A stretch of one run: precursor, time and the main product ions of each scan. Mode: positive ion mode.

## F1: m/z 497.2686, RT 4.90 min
83.0476 [19] 93.0695 [16] 153.0851 [15] 189.0327 [19] 221.1181 [18] 247.1715 [23] 257.1482 [16] 269.1357 [16] 276.1130 [17] 279.1059 [17] 297.2373 [17] 328.1467 [17] 335.2263 [16] 385.1834 [52] 394.2527 [22] 481.8362 [18] 490.1467 [20] 497.2653 [100]

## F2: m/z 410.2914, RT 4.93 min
85.0293 [23] 97.0693 [17] 106.0748 [15] 115.0733 [18] 118.0416 [16] 119.0507 [14] 157.1254 [15] 158.1155 [21] 169.0511 [17] 172.1176 [14] 173.1040 [14] 212.9917 [21] 213.0730 [15] 229.0686 [16] 234.1785 [18] 249.1104 [16] 325.1094 [17] 410.2900 [100]

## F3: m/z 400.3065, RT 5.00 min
85.0266 [31] 95.1017 [30] 130.0358 [30] 133.0691 [31] 145.0430 [32] 165.1255 [34] 204.0886 [32] 240.2021 [29] 243.1308 [29] 275.0687 [32] 293.1728 [32] 305.1139 [30] 341.3141 [31] 347.1223 [34] 374.9905 [32] 384.2913 [32] 398.2954 [69] 400.3068 [100]

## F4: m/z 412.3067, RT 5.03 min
104.0283 [20] 118.0424 [90] 119.0471 [19] 120.0398 [52] 121.0668 [26] 121.1025 [24] 147.0813 [19] 161.0992 [21] 266.0994 [19] 301.1159 [20] 307.1711 [26] 308.1555 [29] 322.1499 [22] 351.2116 [37] 376.2560 [21] 388.2360 [20] 410.2932 [49] 412.3058 [100]

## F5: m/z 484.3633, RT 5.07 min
85.0296 [10] 111.0672 [7] 119.0901 [7] 129.0659 [7] 153.0955 [7] 155.0557 [9] 185.0227 [8] 187.1498 [9] 225.2243 [7] 241.0738 [7] 264.0705 [7] 279.2698 [7] 281.2464 [7] 282.2488 [7] 366.2464 [7] 367.2151 [8] 472.8054 [7] 484.3630 [100]

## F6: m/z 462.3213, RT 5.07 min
85.9216 [13] 91.0596 [13] 97.0672 [13] 105.0703 [11] 147.0808 [10] 149.1030 [11] 157.1033 [11] 173.1342 [13] 243.1026 [10] 264.2679 [16] 301.2205 [10] 319.2213 [14] 403.2434 [98] 404.2493 [24] 424.2900 [11] 445.1953 [10] 446.3558 [11] 462.3207 [100]

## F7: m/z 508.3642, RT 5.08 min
91.0520 [14] 107.0886 [11] 121.1022 [10] 141.0916 [11] 144.1014 [12] 148.1197 [12] 173.1018 [11] 183.1178 [12] 185.0644 [14] 213.1723 [15] 228.1537 [10] 327.1853 [11] 340.6676 [11] 389.2385 [11] 429.3547 [12] 453.3377 [11] 505.3474 [11] 508.3636 [100]

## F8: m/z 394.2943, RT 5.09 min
109.1012 [13] 119.0750 [13] 123.1181 [11] 145.1082 [15] 181.1078 [12] 207.1217 [11] 219.0363 [14] 233.0652 [11] 247.0911 [11] 252.2137 [18] 278.1232 [15] 297.1253 [13] 298.1491 [14] 327.0956 [15] 367.1773 [11] 378.2109 [12] 384.7220 [11] 394.2964 [100]

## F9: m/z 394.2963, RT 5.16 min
81.0705 [6] 85.0285 [9] 95.0958 [6] 107.0863 [7] 109.0738 [6] 156.0688 [5] 157.0518 [10] 169.0537 [6] 173.1355 [5] 185.0846 [5] 191.1736 [5] 207.0523 [5] 333.1976 [11] 359.2138 [5] 360.1732 [5] 377.2654 [8] 392.2798 [9] 394.2950 [100]

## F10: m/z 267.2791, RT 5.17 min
85.0560 [6] 125.0544 [9] 129.0860 [7] 135.0814 [5] 139.0855 [5] 159.0635 [5] 164.9745 [7] 177.1334 [6] 186.1319 [4] 196.2031 [4] 210.1241 [4] 214.0684 [7] 217.1974 [8] 236.0933 [5] 250.1551 [8] 254.0982 [8] 261.0464 [6] 267.2778 [100]

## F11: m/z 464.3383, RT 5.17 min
86.0691 [21] 97.1027 [11] 107.0854 [14] 111.0817 [13] 169.1210 [13] 172.0915 [12] 177.1308 [15] 207.1355 [14] 246.1420 [18] 287.1111 [12] 297.2239 [12] 340.1562 [14] 345.9323 [13] 357.2366 [12] 412.3229 [12] 413.2656 [14] 427.2848 [12] 464.3387 [100]

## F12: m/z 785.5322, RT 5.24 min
233.1184 [7] 268.2612 [100] 269.2657 [29] 308.1571 [7] 370.2953 [8] 371.3267 [44] 371.3690 [7] 372.3262 [24] 385.0397 [7] 390.2978 [9] 393.2682 [6] 393.3109 [15] 394.3105 [12] 576.2461 [7] 613.3134 [6] 777.3891 [7] 782.5838 [7] 783.4564 [7]

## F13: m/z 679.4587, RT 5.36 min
147.1032 [22] 149.0589 [23] 205.1198 [22] 213.1196 [20] 256.1754 [22] 323.1698 [27] 337.1093 [26] 363.1727 [28] 363.2119 [24] 364.1867 [22] 365.1365 [34] 365.3125 [23] 366.1424 [25] 366.1885 [21] 437.1883 [22] 485.3139 [21] 668.2977 [23] 679.4514 [100]

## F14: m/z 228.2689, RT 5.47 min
77.9649 [5] 93.0717 [15] 96.9774 [8] 99.0495 [6] 105.0683 [7] 109.0616 [5] 121.0694 [5] 137.1059 [7] 149.1286 [6] 167.1408 [11] 168.1464 [5] 184.1028 [6] 195.1328 [6] 197.0105 [5] 207.0299 [8] 209.1384 [9] 209.1874 [7] 228.2685 [100]

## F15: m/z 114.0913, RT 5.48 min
112.4842 [18] 114.0917 [100]

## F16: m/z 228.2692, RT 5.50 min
111.0818 [17] 113.0974 [16] 123.0693 [13] 149.1563 [23] 167.1407 [15] 169.0824 [16] 184.1702 [15] 185.1336 [19] 195.1364 [14] 198.1132 [16] 209.1508 [35] 209.1785 [14] 210.8958 [14] 228.2679 [100]

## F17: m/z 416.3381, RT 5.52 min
85.0294 [9] 133.0650 [31] 134.0679 [8] 134.0933 [11] 137.0520 [8] 144.1067 [7] 145.0483 [12] 154.1219 [8] 179.1401 [7] 227.1289 [15] 229.1483 [8] 245.1405 [11] 247.1404 [12] 263.1290 [8] 281.1392 [21] 361.2397 [7] 414.3281 [13] 416.3367 [100]

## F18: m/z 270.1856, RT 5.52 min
95.0706 [13] 97.1027 [13] 119.0029 [18] 136.1187 [13] 137.1243 [16] 161.1272 [16] 177.0963 [13] 193.1937 [16] 198.0961 [17] 199.0980 [18] 210.1905 [19] 214.1033 [17] 217.2091 [19] 235.2159 [15] 242.1398 [15] 253.2197 [13] 268.1535 [13] 270.1845 [100]

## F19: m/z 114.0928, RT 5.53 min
92.7164 [13] 110.9810 [6] 114.0928 [100]

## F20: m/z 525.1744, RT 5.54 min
127.0396 [7] 169.0509 [7] 191.1066 [7] 201.1262 [6] 239.1659 [6] 291.1947 [7] 292.1606 [7] 338.1253 [7] 357.2497 [6] 360.2824 [7] 371.2587 [6] 417.1323 [8] 426.2625 [7] 452.2726 [7] 477.2006 [6] 509.2739 [8] 523.3292 [9] 525.1684 [100]

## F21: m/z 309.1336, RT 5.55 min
103.0184 [62] 143.0971 [33] 151.1007 [31] 162.0231 [65] 165.0486 [40] 167.1197 [65] 186.1290 [52] 214.1410 [42] 232.1288 [46] 238.1384 [56] 247.0870 [33] 264.1992 [40] 273.1922 [56] 274.1971 [54] 290.9025 [31] 291.2491 [73] 292.2526 [56] 309.1350 [100]

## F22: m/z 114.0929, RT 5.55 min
114.0920 [100] 114.1331 [16]

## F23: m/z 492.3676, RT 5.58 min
84.0908 [13] 94.0635 [12] 95.0802 [13] 97.0634 [14] 121.0997 [12] 125.0609 [13] 145.1041 [13] 149.0952 [11] 153.1295 [11] 199.1504 [11] 200.1417 [12] 203.1807 [11] 281.1692 [11] 315.2601 [11] 320.3760 [14] 429.2296 [13] 476.3137 [13] 492.3669 [100]

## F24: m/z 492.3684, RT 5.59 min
85.0248 [10] 93.0696 [9] 99.0809 [13] 105.0653 [9] 121.0669 [10] 151.0715 [10] 166.0660 [10] 175.1538 [12] 185.0819 [12] 199.1467 [11] 200.1166 [10] 203.1452 [9] 216.1422 [10] 234.1238 [9] 330.1452 [10] 331.2580 [10] 490.2885 [11] 492.3700 [100]

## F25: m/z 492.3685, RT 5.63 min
93.0714 [9] 97.1006 [8] 117.0685 [9] 137.0938 [9] 163.0793 [9] 199.1737 [9] 211.1383 [10] 244.1345 [9] 272.1234 [8] 288.1239 [9] 301.1711 [8] 306.2137 [8] 318.8698 [8] 331.2674 [9] 342.1494 [9] 363.1760 [8] 445.6982 [9] 492.3641 [100]

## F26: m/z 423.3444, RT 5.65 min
115.1122 [14] 117.0911 [3] 173.1536 [15] 231.2012 [5] 320.2936 [100] 321.2969 [23] 322.3018 [5]

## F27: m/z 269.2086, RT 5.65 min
114.9622 [11] 120.0915 [11] 125.1322 [15] 139.1488 [14] 141.0912 [25] 149.1317 [9] 153.1246 [13] 184.1320 [15] 205.1795 [8] 251.1386 [7] 251.1950 [12] 252.2065 [9] 253.1815 [8] 269.2083 [100]

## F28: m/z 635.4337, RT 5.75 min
147.9937 [4] 161.1174 [5] 184.0704 [6] 187.1497 [5] 216.1806 [5] 219.2188 [5] 287.1487 [5] 289.1940 [5] 297.6848 [6] 305.1335 [5] 307.0725 [5] 321.2936 [6] 415.1267 [5] 431.1970 [5] 491.3527 [5] 633.3489 [5] 633.3803 [10] 635.4309 [100]

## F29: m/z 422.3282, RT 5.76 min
93.0737 [26] 108.0905 [21] 109.0982 [23] 174.8645 [24] 177.1101 [24] 193.1216 [22] 213.1173 [24] 237.1876 [23] 268.0956 [20] 281.1736 [20] 341.2712 [24] 344.1983 [21] 361.2408 [28] 369.1519 [23] 400.1823 [22] 405.1634 [43] 414.1012 [24] 422.3248 [100]

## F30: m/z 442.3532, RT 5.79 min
104.1088 [18] 109.1009 [18] 134.1071 [18] 145.0489 [18] 195.0277 [16] 219.1771 [21] 231.1319 [24] 235.1426 [19] 263.1388 [17] 265.1487 [18] 283.1733 [16] 336.1937 [21] 400.0138 [22] 407.2635 [18] 424.3056 [18] 427.3055 [16] 440.3351 [27] 442.3508 [100]

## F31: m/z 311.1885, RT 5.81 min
86.1025 [51] 95.0862 [56] 97.0989 [100] 99.1195 [60] 113.1398 [73] 123.1201 [69] 140.0102 [69] 161.1349 [51] 169.1937 [62] 171.1030 [71] 221.1897 [82] 229.2016 [56] 246.2212 [60] 268.2643 [60] 291.1874 [60] 295.2055 [56] 296.2930 [71] 309.2152 [89]

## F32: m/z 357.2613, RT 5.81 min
85.0267 [9] 123.1510 [14] 176.8951 [10] 181.1215 [10] 219.1891 [10] 246.1930 [12] 257.1743 [10] 263.2408 [9] 277.1073 [10] 279.2297 [12] 286.1000 [12] 294.0877 [10] 319.0342 [14] 324.2630 [12] 335.1979 [10] 338.2896 [13] 355.1520 [16] 357.2586 [100]

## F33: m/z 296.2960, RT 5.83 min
107.0874 [8] 121.1001 [5] 123.1158 [6] 149.1346 [6] 156.9661 [6] 159.1945 [3] 165.1617 [4] 169.1266 [5] 217.1774 [6] 239.2437 [5] 253.2329 [5] 277.1441 [5] 277.2071 [4] 280.1259 [6] 280.2259 [4] 296.2941 [100]

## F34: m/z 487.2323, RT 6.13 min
89.0597 [30] 107.0685 [4] 117.0919 [7] 127.1428 [5] 133.0865 [34] 134.0909 [7] 177.1110 [15] 217.1507 [4] 239.1481 [21] 240.1560 [5] 257.2448 [8] 261.1689 [7] 367.2837 [6] 407.2860 [6] 407.3380 [100] 408.3395 [26] 409.3425 [11] 487.2297 [88]

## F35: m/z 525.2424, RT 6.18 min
225.1505 [7] 233.0658 [9] 233.1795 [5] 243.1677 [5] 251.0769 [6] 269.1801 [7] 287.1932 [10] 313.2054 [16] 331.2137 [14] 375.2452 [7] 385.2905 [17] 386.2913 [7] 401.2616 [9] 402.2508 [8] 419.2710 [6] 445.2845 [36] 446.2828 [14] 525.2396 [100]

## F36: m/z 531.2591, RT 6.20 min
117.0915 [5] 133.0863 [15] 169.1959 [7] 195.1171 [4] 233.1798 [5] 257.2456 [7] 283.1722 [15] 301.2703 [4] 333.2492 [4] 407.3383 [5] 411.3080 [8] 451.3613 [86] 452.3226 [5] 452.3649 [20] 454.3712 [4] 469.3666 [4] 481.3509 [4] 531.2567 [100]

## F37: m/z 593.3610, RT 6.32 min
127.1490 [5] 133.0861 [24] 177.1118 [14] 219.1275 [5] 301.2741 [7] 327.1122 [5] 327.2081 [7] 375.2381 [5] 495.3882 [89] 496.3954 [27] 497.3961 [9] 512.4183 [57] 513.4193 [19] 514.4099 [7] 515.4161 [7] 517.3718 [100] 575.3473 [9] 590.4025 [5]

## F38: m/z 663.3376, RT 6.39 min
124.9928 [2] 133.0861 [5] 177.1140 [4] 239.0861 [5] 265.1014 [2] 283.1706 [2] 301.2897 [3] 543.3871 [14] 544.3911 [8] 561.3989 [5] 562.4054 [3] 563.4003 [3] 583.4401 [13] 584.4434 [5] 619.4043 [2] 661.4501 [38] 661.5823 [2] 663.3383 [100]

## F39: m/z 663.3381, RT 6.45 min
117.0925 [7] 137.0988 [4] 184.0742 [5] 225.1673 [4] 239.0833 [6] 279.1631 [4] 283.1093 [5] 308.1410 [4] 317.1659 [4] 320.2162 [4] 347.1448 [4] 434.2580 [4] 543.3903 [23] 583.4359 [14] 584.4462 [4] 619.3992 [4] 661.4511 [13] 663.3350 [100]

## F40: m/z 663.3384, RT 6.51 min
93.0755 [8] 279.1966 [12] 351.1304 [7] 365.1571 [9] 368.8539 [8] 370.6882 [7] 376.2996 [8] 430.1926 [7] 543.3860 [18] 544.3926 [7] 560.4116 [8] 562.3934 [10] 589.3691 [8] 625.4246 [10] 655.3729 [8] 661.3771 [11] 661.4455 [12] 663.3395 [100]

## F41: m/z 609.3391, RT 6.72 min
131.0873 [6] 137.0522 [7] 161.0921 [4] 240.2272 [6] 311.2217 [4] 373.2000 [4] 423.3182 [5] 449.4027 [4] 493.3145 [5] 524.7990 [6] 526.4518 [5] 530.2649 [5] 542.0140 [6] 592.4285 [5] 597.4836 [5] 607.3068 [5] 607.6827 [4] 609.3398 [100]

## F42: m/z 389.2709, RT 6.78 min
79.0535 [18] 81.0311 [30] 97.0657 [18] 99.0806 [100] 100.0846 [29] 115.0751 [46] 116.9847 [17] 117.0914 [82] 118.0930 [36] 157.1229 [83] 158.1292 [17] 175.1331 [96] 176.1364 [29] 215.1683 [28] 224.1673 [20] 233.1752 [57] 234.1950 [20] 371.2396 [34]

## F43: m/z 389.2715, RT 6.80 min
81.0305 [36] 99.0810 [92] 101.0971 [27] 115.0753 [26] 117.0914 [98] 118.1000 [21] 118.1153 [17] 135.1080 [17] 157.0924 [24] 157.1226 [100] 175.1358 [69] 206.1398 [20] 215.1696 [26] 223.0779 [20] 233.1778 [22] 273.1784 [19] 291.2085 [27] 371.2304 [31]

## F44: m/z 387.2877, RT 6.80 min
81.0326 [40] 99.0844 [46] 101.0944 [26] 115.0752 [33] 117.0914 [63] 157.1236 [95] 158.1288 [29] 173.1176 [22] 175.1320 [100] 215.1309 [21] 215.1653 [50] 233.1766 [50] 251.1900 [23] 291.2238 [29] 308.6662 [25] 309.2288 [31] 371.2459 [25] 385.2846 [24]

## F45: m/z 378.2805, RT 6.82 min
79.9504 [13] 99.0857 [14] 113.0595 [12] 115.0765 [27] 117.0919 [100] 117.1109 [17] 133.0879 [16] 134.8905 [14] 157.1010 [13] 157.1234 [28] 173.0993 [12] 173.1203 [15] 175.1331 [35] 195.1078 [15] 233.1791 [25] 251.1806 [14] 260.2563 [17] 338.1621 [17]

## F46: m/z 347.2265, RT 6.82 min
127.1165 [7] 135.1150 [8] 147.1206 [6] 174.0859 [8] 203.1114 [19] 204.1177 [6] 205.0605 [8] 209.1559 [6] 219.0982 [5] 232.1317 [20] 247.0880 [6] 261.1566 [7] 267.1183 [6] 271.1235 [7] 289.1392 [10] 307.1407 [9] 329.1374 [7] 347.2277 [100]

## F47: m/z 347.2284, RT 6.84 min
99.0792 [4] 173.0482 [5] 174.0920 [4] 191.0570 [8] 203.1121 [19] 209.0653 [8] 229.0721 [7] 231.0990 [6] 231.1414 [7] 232.1358 [10] 249.1003 [4] 251.1518 [4] 261.1519 [5] 289.1241 [4] 290.1328 [6] 307.1407 [11] 344.0243 [4] 347.2281 [100]

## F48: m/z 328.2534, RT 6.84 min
97.0715 [17] 101.0593 [16] 115.1129 [34] 117.0916 [100] 158.1158 [12] 172.0004 [16] 173.1227 [24] 174.1619 [18] 175.1038 [12] 175.1315 [95] 176.1174 [13] 176.1378 [33] 229.9742 [15] 233.1764 [26] 237.2180 [11] 251.1834 [11] 268.2584 [12] 287.0812 [10]

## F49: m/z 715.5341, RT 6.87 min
115.1101 [23] 116.1136 [10] 117.0891 [14] 118.0989 [10] 133.0876 [10] 173.1533 [87] 174.1547 [25] 191.1641 [14] 231.1672 [17] 231.1956 [60] 233.1696 [13] 249.2082 [14] 291.2187 [11] 307.2514 [10] 655.4973 [100] 656.5016 [49] 657.4977 [29] 658.5117 [12]

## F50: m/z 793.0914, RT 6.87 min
101.0961 [18] 115.0769 [20] 115.1115 [71] 116.1132 [17] 117.0919 [79] 173.1540 [100] 174.1588 [22] 175.1334 [75] 231.1586 [20] 231.1956 [35] 233.1738 [43] 249.2051 [12] 251.1850 [14] 291.2164 [30] 349.2586 [30] 425.3087 [12] 465.3430 [12] 790.5927 [16]

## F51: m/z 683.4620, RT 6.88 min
191.0217 [3] 355.2183 [7] 356.2115 [9] 356.7180 [5] 357.2127 [8] 357.7102 [6] 423.1869 [3] 481.2279 [4] 539.2819 [6] 597.3204 [4] 679.4882 [41] 680.4892 [100] 681.4928 [34]

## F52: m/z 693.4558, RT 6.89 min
169.1030 [8] 189.1190 [7] 197.1193 [8] 289.0989 [8] 291.0865 [8] 291.1953 [6] 304.1965 [6] 305.0967 [7] 348.2275 [8] 357.2052 [6] 368.1579 [9] 377.1690 [7] 423.2032 [8] 469.3254 [7] 571.3543 [7] 691.3710 [8] 691.4757 [9] 693.4547 [100]

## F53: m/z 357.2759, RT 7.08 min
87.0474 [8] 101.0964 [8] 115.0757 [11] 115.1116 [30] 117.0912 [100] 117.1180 [9] 118.0945 [17] 157.1254 [8] 173.1546 [25] 175.1325 [81] 176.1335 [16] 176.1514 [11] 177.1519 [8] 231.1622 [8] 233.1758 [40] 234.1830 [9] 291.2113 [21] 349.2570 [13]

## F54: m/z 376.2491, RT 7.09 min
91.0537 [5] 155.0380 [6] 173.1538 [6] 191.0600 [8] 195.1195 [5] 203.1139 [11] 204.1100 [5] 221.0770 [5] 231.0918 [8] 232.1325 [7] 249.1093 [5] 263.1129 [8] 289.1324 [6] 307.1408 [10] 329.1504 [5] 347.1734 [16] 348.1784 [5] 376.2484 [100]

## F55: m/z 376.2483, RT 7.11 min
117.0914 [10] 170.0623 [9] 173.0829 [8] 174.0892 [10] 190.0235 [8] 203.0825 [9] 203.1093 [20] 232.1344 [11] 247.0959 [8] 249.0992 [10] 262.1638 [12] 290.1354 [9] 291.1913 [10] 307.1385 [27] 347.2285 [13] 347.2926 [8] 347.7234 [10] 376.2464 [100]

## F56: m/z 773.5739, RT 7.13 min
115.0989 [11] 115.1134 [30] 117.0913 [35] 173.1539 [89] 174.1583 [10] 175.1341 [11] 191.1641 [17] 231.1949 [48] 233.1730 [17] 249.2054 [24] 289.2381 [22] 290.2418 [9] 307.2449 [25] 365.2943 [19] 367.2682 [13] 407.2940 [17] 713.5419 [100] 714.5414 [34]

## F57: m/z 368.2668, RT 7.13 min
81.0326 [20] 107.0885 [18] 114.0780 [21] 115.1126 [67] 117.0908 [100] 159.1918 [19] 173.1513 [84] 174.1648 [21] 175.1326 [40] 214.1619 [19] 231.1958 [19] 232.0384 [23] 233.1743 [53] 234.1806 [22] 255.1504 [34] 291.2175 [39] 309.2303 [31] 349.2547 [23]

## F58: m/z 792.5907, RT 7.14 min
99.0803 [10] 101.0972 [13] 115.0760 [13] 115.1121 [39] 116.1161 [8] 117.0911 [76] 118.0961 [8] 135.1008 [11] 157.1230 [9] 159.1373 [8] 173.1544 [100] 174.1587 [12] 175.1327 [42] 231.1943 [11] 233.1757 [23] 234.1808 [11] 291.2162 [19] 407.3026 [12]

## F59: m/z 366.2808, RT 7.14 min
81.0304 [13] 101.0984 [12] 115.0735 [13] 115.1116 [28] 117.0724 [14] 117.0919 [100] 135.1055 [13] 157.1232 [11] 173.1537 [52] 175.1325 [48] 176.1188 [12] 191.1263 [16] 231.2049 [15] 233.1743 [26] 234.1819 [18] 291.2147 [15] 309.2276 [21] 331.1938 [19]

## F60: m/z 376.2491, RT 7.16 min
115.1076 [16] 133.0140 [13] 143.9203 [13] 173.1512 [14] 185.0440 [14] 203.1108 [16] 209.0718 [13] 229.1109 [12] 231.0908 [16] 233.1345 [13] 261.1591 [12] 303.1378 [20] 307.1407 [22] 309.1939 [15] 335.7557 [15] 347.2225 [17] 347.7311 [13] 376.2454 [100]

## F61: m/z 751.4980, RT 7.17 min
99.0493 [15] 109.0613 [12] 143.0687 [16] 171.1029 [11] 173.1512 [14] 226.1514 [12] 232.2080 [10] 244.0446 [11] 296.1503 [12] 340.1415 [13] 368.9681 [11] 385.2405 [11] 436.2894 [11] 479.2699 [12] 576.3917 [12] 634.3601 [11] 711.9714 [13] 751.4977 [100]

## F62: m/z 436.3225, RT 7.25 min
99.0807 [25] 101.0959 [8] 115.0754 [26] 117.0915 [100] 118.0943 [9] 133.0827 [7] 135.1018 [10] 157.1241 [32] 159.1366 [10] 175.1332 [70] 176.1362 [7] 215.1677 [7] 216.1598 [5] 233.1746 [41] 234.1769 [6] 239.1467 [8] 291.2148 [18] 292.2208 [6]

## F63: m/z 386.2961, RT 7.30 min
99.0799 [13] 115.0746 [13] 115.1117 [46] 116.1141 [13] 117.0919 [100] 118.0960 [15] 135.1041 [13] 159.1398 [6] 173.1548 [30] 175.1333 [72] 177.1390 [5] 233.1745 [43] 234.1774 [10] 251.1837 [7] 291.2135 [6] 309.2231 [13] 349.2536 [8] 384.1906 [8]

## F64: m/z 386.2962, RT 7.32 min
77.0634 [4] 115.0769 [6] 115.1124 [36] 115.1333 [4] 117.0918 [100] 118.0944 [6] 135.1012 [4] 173.1532 [19] 174.1556 [3] 175.1328 [40] 176.1372 [8] 231.1910 [3] 233.1740 [22] 234.1771 [9] 251.1850 [6] 291.2168 [7] 309.2255 [4] 367.2653 [4]

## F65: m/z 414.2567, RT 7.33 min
117.0922 [26] 173.1454 [23] 174.0746 [23] 189.0035 [25] 191.0208 [30] 207.0180 [33] 241.1038 [19] 247.0485 [27] 249.0512 [25] 249.0602 [27] 261.1361 [25] 289.0941 [20] 291.2149 [20] 305.0874 [37] 306.0916 [21] 307.1087 [27] 347.1271 [23] 414.2514 [100]

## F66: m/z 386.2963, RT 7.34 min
99.0808 [6] 101.0966 [3] 115.0759 [8] 115.1123 [27] 117.0911 [100] 118.0947 [10] 135.0998 [3] 159.1366 [3] 173.1531 [14] 174.1578 [3] 175.1326 [57] 176.1368 [10] 233.1746 [30] 251.1847 [3] 291.2138 [11] 292.2181 [3] 349.2622 [5] 367.2654 [4]

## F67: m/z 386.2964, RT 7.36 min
99.0802 [4] 101.0972 [4] 115.0765 [6] 115.1120 [36] 117.0914 [100] 118.0947 [8] 135.1011 [5] 173.1539 [14] 174.1568 [4] 175.1327 [48] 176.1365 [6] 233.1747 [28] 234.1789 [4] 251.1857 [4] 291.2173 [9]

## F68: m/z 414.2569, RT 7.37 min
115.1115 [100] 161.0112 [49] 173.1534 [36] 175.0615 [43] 175.1405 [35] 182.0814 [47] 188.9955 [35] 191.0006 [55] 204.0913 [44] 207.0106 [36] 207.0293 [44] 247.0458 [78] 251.0566 [43] 289.0647 [45] 290.2340 [53] 356.2005 [38] 357.7130 [37] 414.2560 [95]

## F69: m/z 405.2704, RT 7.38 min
99.0829 [20] 115.1146 [14] 117.0902 [13] 171.1377 [67] 172.1402 [15] 195.1083 [26] 203.1152 [17] 232.1359 [21] 249.0994 [19] 249.2078 [14] 273.1233 [13] 290.1763 [26] 347.1717 [34] 347.3168 [15] 348.1284 [14] 376.2524 [18] 391.3403 [20] 405.2675 [100]

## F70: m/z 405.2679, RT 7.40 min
101.0953 [11] 151.0987 [11] 171.1456 [14] 173.0519 [11] 173.1562 [31] 174.0935 [11] 183.0531 [12] 191.0603 [12] 195.1254 [12] 203.1056 [12] 244.1694 [13] 261.1598 [13] 263.1166 [14] 290.1497 [13] 339.2024 [15] 376.2526 [13] 391.3383 [14] 405.2672 [100]

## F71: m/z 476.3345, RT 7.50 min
81.0324 [20] 99.0812 [60] 100.0855 [9] 101.0965 [14] 115.0757 [34] 117.0916 [84] 157.1227 [100] 158.1257 [13] 159.1349 [8] 175.1331 [70] 176.1355 [9] 215.1648 [23] 233.1756 [49] 291.2196 [20] 295.1898 [12] 331.2448 [8] 349.2585 [13] 429.2842 [12]

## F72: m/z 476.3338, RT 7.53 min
97.0677 [23] 99.0805 [59] 101.0975 [30] 117.0902 [100] 118.0969 [30] 135.0756 [29] 157.1223 [77] 175.1331 [98] 176.1379 [35] 233.1737 [82] 235.1585 [23] 251.1786 [24] 282.7152 [25] 291.2159 [46] 419.2354 [26] 425.3166 [35] 446.2889 [25] 453.7707 [28]

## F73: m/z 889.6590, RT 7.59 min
115.1111 [47] 117.0931 [30] 173.1544 [72] 174.1554 [14] 175.1325 [20] 177.1495 [10] 191.1640 [23] 231.1946 [46] 233.1773 [18] 249.2062 [30] 289.2339 [16] 291.2188 [9] 307.2494 [25] 347.2861 [18] 423.3235 [13] 829.6255 [100] 830.6221 [40] 889.6573 [12]

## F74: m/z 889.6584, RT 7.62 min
115.0777 [17] 115.1117 [32] 117.0900 [19] 159.1375 [13] 173.1538 [74] 174.1566 [23] 175.1337 [17] 191.1625 [31] 231.1940 [47] 249.2107 [20] 289.2395 [30] 290.2410 [14] 307.2491 [19] 347.2805 [18] 466.3316 [14] 580.4583 [13] 829.6221 [100] 830.6207 [37]

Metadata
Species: Homo sapiens
Mass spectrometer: maXis
Preparation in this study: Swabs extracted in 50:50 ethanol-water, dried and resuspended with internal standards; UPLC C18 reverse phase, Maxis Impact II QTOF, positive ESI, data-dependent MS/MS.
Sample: clinical group: healthy; material: skin swab, armpit; method: reverse phase C18, positive ESI, Maxis Impact II; time: Week 10
Study: Lululemon clothes study
MassIVE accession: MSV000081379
